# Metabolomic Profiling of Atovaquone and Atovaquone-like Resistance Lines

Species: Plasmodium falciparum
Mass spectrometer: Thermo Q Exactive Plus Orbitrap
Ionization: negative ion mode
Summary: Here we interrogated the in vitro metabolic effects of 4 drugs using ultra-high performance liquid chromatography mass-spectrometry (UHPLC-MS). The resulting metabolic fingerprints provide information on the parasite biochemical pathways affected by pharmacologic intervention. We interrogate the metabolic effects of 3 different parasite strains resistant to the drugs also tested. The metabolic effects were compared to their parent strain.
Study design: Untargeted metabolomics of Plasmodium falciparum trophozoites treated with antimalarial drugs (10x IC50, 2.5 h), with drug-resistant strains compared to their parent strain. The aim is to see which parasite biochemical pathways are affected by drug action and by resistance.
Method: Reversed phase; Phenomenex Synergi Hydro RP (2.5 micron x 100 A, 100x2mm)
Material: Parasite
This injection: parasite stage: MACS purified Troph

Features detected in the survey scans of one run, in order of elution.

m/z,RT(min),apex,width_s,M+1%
237.165,1.24,9.3e4,10,-
316.117,1.25,1.6e5,7,-
368.149,1.25,1.2e5,6,-
342.134,1.25,1.1e5,3,-
501.174,1.25,1.0e5,5,-
507.186,1.25,1.0e5,5,-
291.131,1.25,9.7e4,6,-
237.052,1.26,3.5e5,6,12
397.182,1.26,1.4e5,7,-
419.079,1.26,1.0e5,5,-
237.167,1.26,9.2e4,9,-
237.128,1.27,5.5e5,4,10
422.178,1.27,3.6e5,7,12
419.259,1.27,1.9e5,7,19
181.096,1.27,1.2e5,5,-
237.042,1.27,1.1e5,5,-
217.048,1.29,6.0e5,4,-
161.045,1.29,4.1e5,6,-
89.024,1.29,3.9e5,6,-
379.114,1.29,2.0e5,2,-
164.039,1.29,9.6e4,12,-
657.269,1.30,3.6e5,6,28
113.024,1.30,2.9e5,7,-
143.035,1.30,2.2e5,10,-
236.572,1.30,1.6e5,5,-
240.084,1.30,1.3e5,3,-
310.114,1.30,9.9e4,7,-
119.035,1.31,5.2e5,6,-
363.151,1.31,2.7e5,6,-
337.017,1.31,2.5e5,9,-
101.024,1.31,2.1e5,6,-
361.135,1.31,1.8e5,5,-
286.081,1.31,1.6e5,11,-
423.171,1.33,1.0e5,9,-
237.055,1.33,5.3e5,6,8
237.065,1.33,3.7e5,4,-
419.084,1.33,2.0e5,6,-
181.047,1.33,1.6e5,5,-
181.054,1.33,1.0e5,2,-
602.236,1.34,5.1e5,7,27
